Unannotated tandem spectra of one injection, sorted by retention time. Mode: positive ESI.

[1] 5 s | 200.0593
(54.987 10)
(71.950 3)
(98.972 100)
(99.004 5)
(139.996 25)
(158.988 3)
(159.027 15)

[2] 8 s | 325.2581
(84.077 6)
(85.038 3)
(88.109 65)
(127.081 9)
(139.005 4)
(180.167 9)
(181.051 5)
(182.076 5)
(196.134 5)
(198.117 4)
(204.927 4)
(204.968 3)
(204.988 5)
(208.160 17)
(220.877 4)
(220.959 7)
(223.099 15)
(224.092 10)
(224.127 6)
(226.169 7)
(238.140 14)
(238.163 3)
(240.118 3)
(242.176 11)
(262.964 4)
(264.948 4)
(264.974 8)
(265.154 4)
(266.103 4)
(268.125 4)
(280.082 6)
(283.155 3)
(283.173 6)
(308.129 4)
(308.244 15)
(325.259 100)

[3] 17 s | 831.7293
(89.056 26)
(133.080 64)
(177.104 36)
(221.127 14)
(239.138 11)
(283.160 13)
(327.188 16)
(371.209 16)
(375.182 8)
(388.237 9)
(415.233 16)
(419.212 8)
(459.256 15)
(463.230 10)
(476.285 8)
(503.279 12)
(507.261 8)
(547.304 9)
(814.744 11)
(818.676 29)
(818.924 20)
(819.178 9)
(820.411 48)
(820.750 14)
(822.930 58)
(823.182 40)
(823.435 31)
(825.769 10)
(826.090 85)
(826.428 37)
(827.188 100)
(827.441 75)
(827.689 48)
(828.055 12)
(828.253 8)
(828.455 9)

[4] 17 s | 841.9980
(89.061 23)
(133.085 77)
(175.096 8)
(177.111 52)
(221.138 17)
(239.148 13)
(265.164 12)
(283.174 26)
(309.191 11)
(327.200 39)
(344.224 16)
(371.226 49)
(388.253 27)
(397.241 9)
(415.253 48)
(432.280 31)
(459.279 38)
(476.304 34)
(503.303 28)
(520.329 28)
(547.329 22)
(564.355 21)
(591.354 13)
(608.380 18)
(652.410 11)
(829.212 11)
(829.464 8)
(830.484 26)
(830.819 19)
(833.472 21)
(833.721 19)
(836.162 100)
(836.497 76)
(837.731 28)
(837.978 36)
(841.986 62)

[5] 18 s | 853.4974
(89.060 4)
(133.086 11)
(177.111 6)
(215.127 2)
(221.135 2)
(265.160 2)
(283.177 2)
(327.202 3)
(371.225 4)
(415.252 4)
(419.232 2)
(459.283 3)
(476.302 2)
(503.303 3)
(507.277 2)
(547.332 2)
(551.307 2)
(608.390 2)
(818.481 5)
(826.493 2)
(826.995 22)
(836.213 2)
(836.474 2)
(840.475 5)
(840.722 3)
(840.972 3)
(844.730 9)
(844.981 12)
(845.230 4)
(847.828 7)
(848.159 3)
(848.984 12)
(849.237 17)
(849.489 8)
(850.770 2)
(853.499 100)

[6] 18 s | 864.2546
(89.061 12)
(133.086 34)
(155.069 8)
(177.111 21)
(217.107 7)
(221.135 8)
(283.173 7)
(287.147 8)
(327.199 9)
(344.231 8)
(371.225 9)
(415.249 14)
(432.283 10)
(459.274 8)
(463.253 8)
(476.303 7)
(503.305 8)
(811.148 9)
(811.486 9)
(837.494 8)
(837.751 9)
(838.003 10)
(846.505 13)
(851.228 9)
(851.482 9)
(853.137 9)
(855.487 17)
(855.735 28)
(855.985 28)
(858.499 29)
(858.818 7)
(858.842 16)
(859.744 26)
(859.993 41)
(860.242 27)
(864.248 100)

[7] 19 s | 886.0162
(89.060 25)
(133.085 70)
(177.112 48)
(221.138 16)
(239.146 13)
(265.163 16)
(283.174 24)
(309.188 14)
(327.200 37)
(344.225 14)
(353.216 11)
(371.226 50)
(388.255 28)
(397.240 9)
(415.252 47)
(432.279 39)
(459.279 46)
(476.304 43)
(503.307 30)
(507.273 8)
(520.330 36)
(547.330 30)
(564.354 28)
(591.355 17)
(608.383 28)
(652.408 18)
(696.433 12)
(859.494 12)
(874.515 22)
(874.844 13)
(877.512 13)
(880.187 100)
(880.528 90)
(881.999 10)
(883.370 9)
(886.025 71)

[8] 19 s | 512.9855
(87.041 9)
(89.057 45)
(111.040 4)
(131.064 4)
(133.080 66)
(137.054 4)
(151.090 3)
(155.063 6)
(175.089 4)
(177.104 33)
(195.114 12)
(199.088 5)
(221.128 10)
(239.138 15)
(243.110 5)
(265.152 5)
(283.163 17)
(287.136 7)
(309.175 3)
(327.187 17)
(331.161 8)
(371.211 19)
(375.182 7)
(415.235 22)
(419.207 7)
(432.261 4)
(459.259 22)
(463.232 7)
(476.286 6)
(481.261 3)
(495.937 57)
(496.271 12)
(501.613 91)
(501.947 24)
(503.282 16)
(507.288 100)

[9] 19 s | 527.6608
(87.045 8)
(89.061 44)
(131.071 4)
(133.086 68)
(137.060 4)
(151.096 3)
(155.069 7)
(175.096 5)
(177.112 34)
(195.121 10)
(199.095 4)
(221.138 11)
(239.148 15)
(243.123 6)
(265.164 6)
(283.174 17)
(287.148 8)
(309.191 5)
(327.200 19)
(331.175 7)
(371.226 22)
(375.198 8)
(415.252 22)
(419.227 8)
(432.279 4)
(459.277 23)
(463.250 7)
(476.302 6)
(503.303 14)
(507.283 6)
(510.966 10)
(516.307 92)
(520.327 8)
(521.983 100)
(522.315 26)
(527.658 97)

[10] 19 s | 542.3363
(87.045 11)
(89.061 47)
(131.070 6)
(133.086 78)
(137.059 5)
(155.070 8)
(175.096 6)
(177.112 42)
(195.123 11)
(221.138 13)
(239.148 17)
(243.122 5)
(265.162 7)
(283.174 22)
(287.147 9)
(309.190 5)
(327.201 23)
(331.174 9)
(371.225 24)
(375.199 10)
(415.252 26)
(419.224 10)
(432.277 5)
(459.278 25)
(463.253 8)
(476.303 7)
(503.305 19)
(507.275 6)
(520.333 8)
(525.307 48)
(525.641 21)
(530.983 90)
(531.316 54)
(536.658 100)
(536.991 59)
(542.333 94)

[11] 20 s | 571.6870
(87.045 9)
(89.061 40)
(131.071 5)
(133.086 68)
(155.070 6)
(175.095 6)
(177.112 38)
(195.122 8)
(221.137 11)
(239.149 13)
(265.164 6)
(283.174 17)
(287.149 5)
(309.191 5)
(327.201 18)
(331.175 6)
(371.227 22)
(375.200 8)
(415.253 21)
(419.226 8)
(432.279 5)
(459.279 22)
(463.253 8)
(476.304 6)
(503.304 18)
(507.278 6)
(520.330 9)
(547.330 12)
(554.659 31)
(554.993 14)
(560.334 76)
(560.669 40)
(564.357 8)
(566.010 93)
(566.344 48)
(571.685 100)

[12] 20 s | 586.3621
(87.045 7)
(89.061 30)
(133.086 52)
(175.095 5)
(177.112 29)
(195.122 6)
(221.138 10)
(239.149 10)
(243.123 4)
(265.163 5)
(283.174 13)
(287.148 4)
(309.191 4)
(327.201 14)
(331.175 4)
(371.227 16)
(375.199 5)
(415.253 17)
(419.227 6)
(432.279 4)
(459.279 17)
(463.250 5)
(476.307 5)
(503.305 15)
(507.278 5)
(520.332 7)
(547.331 11)
(551.308 4)
(564.357 6)
(569.333 23)
(569.667 9)
(575.008 62)
(575.343 29)
(580.684 84)
(581.019 44)
(586.359 100)

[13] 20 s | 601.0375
(87.045 5)
(89.061 23)
(133.086 38)
(175.096 3)
(177.112 20)
(195.123 4)
(221.138 7)
(239.148 6)
(265.164 4)
(283.174 8)
(287.147 3)
(309.189 3)
(327.201 10)
(331.173 3)
(371.226 11)
(375.199 4)
(415.252 12)
(419.229 5)
(432.280 3)
(459.280 11)
(463.253 4)
(476.305 4)
(503.306 11)
(507.280 3)
(520.334 4)
(547.330 9)
(551.304 3)
(564.356 5)
(584.007 14)
(584.341 5)
(589.685 45)
(590.018 19)
(591.357 5)
(595.359 75)
(595.695 28)
(601.034 100)

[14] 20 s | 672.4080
(89.061 9)
(133.086 19)
(155.071 2)
(177.112 10)
(195.122 3)
(199.096 2)
(221.138 3)
(239.148 5)
(243.122 3)
(265.165 2)
(283.176 6)
(287.148 4)
(327.201 6)
(331.174 4)
(371.226 5)
(375.201 5)
(415.252 4)
(419.228 4)
(459.280 4)
(463.253 3)
(476.304 2)
(503.305 3)
(507.276 2)
(611.356 2)
(633.365 2)
(641.881 2)
(655.379 41)
(655.878 2)
(663.892 86)
(664.393 4)
(670.261 2)
(672.404 100)

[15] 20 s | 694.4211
(89.061 6)
(133.086 12)
(177.112 7)
(195.122 2)
(221.136 2)
(239.149 3)
(243.122 2)
(283.176 4)
(287.149 2)
(327.200 4)
(331.174 3)
(371.227 3)
(375.202 3)
(415.253 3)
(419.229 2)
(459.279 2)
(463.252 2)
(503.307 2)
(507.277 1)
(655.377 1)
(677.394 27)
(685.906 66)
(686.406 2)
(692.209 1)
(694.418 100)

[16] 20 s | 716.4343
(89.060 5)
(133.086 9)
(177.112 6)
(221.140 2)
(239.148 2)
(283.175 3)
(287.149 1)
(327.200 3)
(331.175 2)
(371.225 3)
(375.201 2)
(415.253 2)
(419.226 2)
(459.278 2)
(463.254 2)
(507.277 2)
(655.378 1)
(677.391 1)
(685.907 1)
(699.404 22)
(707.920 61)
(708.417 3)
(714.140 1)
(716.428 100)

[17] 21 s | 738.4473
(89.061 7)
(133.085 16)
(177.112 8)
(283.175 6)
(327.199 5)
(371.226 5)
(415.256 4)
(463.254 4)
(721.416 32)
(729.931 100)
(730.434 5)
(736.011 7)
(736.094 4)

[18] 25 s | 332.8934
(136.940 100)
(234.917 85)
(332.892 31)

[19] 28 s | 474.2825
(59.063 5)
(88.114 49)
(119.086 2)
(415.210 3)
(472.773 1)
(474.280 100)

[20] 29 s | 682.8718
(89.062 2)
(133.087 4)
(277.102 3)
(365.161 4)
(409.173 2)
(409.192 2)
(426.139 3)
(427.138 3)
(436.943 2)
(453.192 3)
(453.209 6)
(479.223 1)
(497.225 6)
(497.241 2)
(518.938 2)
(541.250 4)
(562.867 1)
(585.305 4)
(600.960 2)
(622.802 2)
(638.932 4)
(652.364 2)
(669.305 4)
(673.776 2)
(674.353 38)
(674.856 2)
(682.869 100)

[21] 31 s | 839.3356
(425.135 35)
(453.165 100)
(839.336 12)

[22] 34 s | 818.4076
(119.086 11)
(135.080 3)
(281.137 5)
(387.179 27)
(404.205 16)
(415.210 100)
(432.236 49)
(818.408 29)

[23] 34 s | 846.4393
(119.085 15)
(135.081 6)
(281.138 14)
(295.117 5)
(397.200 5)
(415.209 100)
(432.235 49)
(846.436 18)

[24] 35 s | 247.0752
(65.039 3)
(67.059 1)
(77.040 1)
(91.055 39)
(98.976 2)
(98.986 1)
(104.997 2)
(107.084 2)
(117.011 1)
(119.083 3)
(133.065 6)
(135.019 2)
(135.078 3)
(145.099 2)
(155.016 25)
(165.029 1)
(183.039 5)
(187.031 1)
(201.133 1)
(229.003 1)
(229.009 1)
(230.141 3)
(247.078 100)

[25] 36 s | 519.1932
(437.192 100)
(459.168 3)
(519.193 17)

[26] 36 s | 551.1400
(453.165 100)
(551.135 16)

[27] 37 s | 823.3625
(409.161 15)
(437.193 100)
(453.169 2)
(823.372 34)

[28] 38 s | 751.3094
(337.104 6)
(437.191 100)
(453.165 3)
(751.303 13)

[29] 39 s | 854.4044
(437.192 51)
(438.196 100)
(439.199 99)
(440.201 51)
(837.399 5)
(854.404 88)

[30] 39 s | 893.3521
(437.196 8)
(453.165 99)
(454.171 7)
(478.160 6)
(479.162 100)
(885.009 3)
(885.055 3)
(890.718 2)
(893.362 62)

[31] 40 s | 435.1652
(107.085 2)
(119.086 25)
(120.089 21)
(121.092 7)
(135.080 9)
(136.083 8)
(137.087 4)
(229.002 4)
(283.144 4)
(284.146 4)
(400.212 2)
(417.218 4)
(418.220 100)
(435.171 13)

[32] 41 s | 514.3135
(55.057 1)
(83.087 4)
(100.114 37)
(119.086 17)
(135.081 4)
(281.139 3)
(295.118 1)
(415.212 31)
(454.164 2)
(512.679 1)
(514.315 100)

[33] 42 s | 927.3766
(437.189 4)
(453.164 24)
(454.173 3)
(455.162 3)
(511.128 2)
(513.123 14)
(513.177 100)
(513.302 2)
(867.362 24)
(927.378 60)

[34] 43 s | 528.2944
(88.111 3)
(89.061 3)
(100.114 13)
(112.896 5)
(113.069 2)
(114.068 14)
(114.091 9)
(119.086 31)
(133.085 11)
(135.080 10)
(177.107 5)
(195.121 2)
(221.132 2)
(239.146 4)
(260.005 2)
(281.139 7)
(283.179 3)
(317.256 2)
(327.201 22)
(334.059 4)
(341.087 2)
(394.089 4)
(397.207 2)
(415.208 67)
(429.221 15)
(429.243 2)
(454.168 5)
(468.123 6)
(468.141 10)
(493.374 2)
(511.333 3)
(511.380 16)
(516.979 4)
(522.318 9)
(522.650 9)
(528.294 100)

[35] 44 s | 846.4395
(119.086 12)
(135.080 4)
(281.138 9)
(295.117 2)
(397.199 3)
(415.210 100)
(432.237 36)
(846.438 15)

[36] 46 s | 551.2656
(136.938 3)
(438.197 3)
(453.164 100)
(491.124 26)
(513.176 2)
(551.261 25)

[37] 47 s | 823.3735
(409.171 21)
(437.191 100)
(453.165 3)
(455.166 3)
(823.373 42)

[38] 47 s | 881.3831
(453.165 15)
(467.180 100)
(881.383 20)

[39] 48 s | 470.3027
(60.081 3)
(71.088 1)
(74.098 4)
(85.101 1)
(88.113 6)
(89.061 7)
(100.114 2)
(101.113 2)
(102.129 55)
(133.086 15)
(171.169 2)
(177.112 5)
(215.207 3)
(259.229 2)
(283.175 3)
(285.185 2)
(313.121 1)
(321.270 2)
(327.199 30)
(369.181 1)
(381.315 1)
(410.181 6)
(417.005 2)
(417.349 1)
(451.871 2)
(453.343 61)
(470.299 100)

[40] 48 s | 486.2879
(88.079 3)
(88.113 100)
(89.117 2)
(100.114 20)
(102.129 7)
(118.124 6)
(119.086 2)
(283.181 5)
(307.131 5)
(331.127 10)
(387.183 6)
(387.218 4)
(423.288 4)
(441.196 6)
(469.219 6)
(469.297 6)
(469.331 2)
(469.354 4)

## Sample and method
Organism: Rattus norvegicus
Sample: time: 126 week of age; treatment: untrained control; sex: Male; strain: low capacity runner (LCR); material: plasma; method: RP LC-QTOF
Study: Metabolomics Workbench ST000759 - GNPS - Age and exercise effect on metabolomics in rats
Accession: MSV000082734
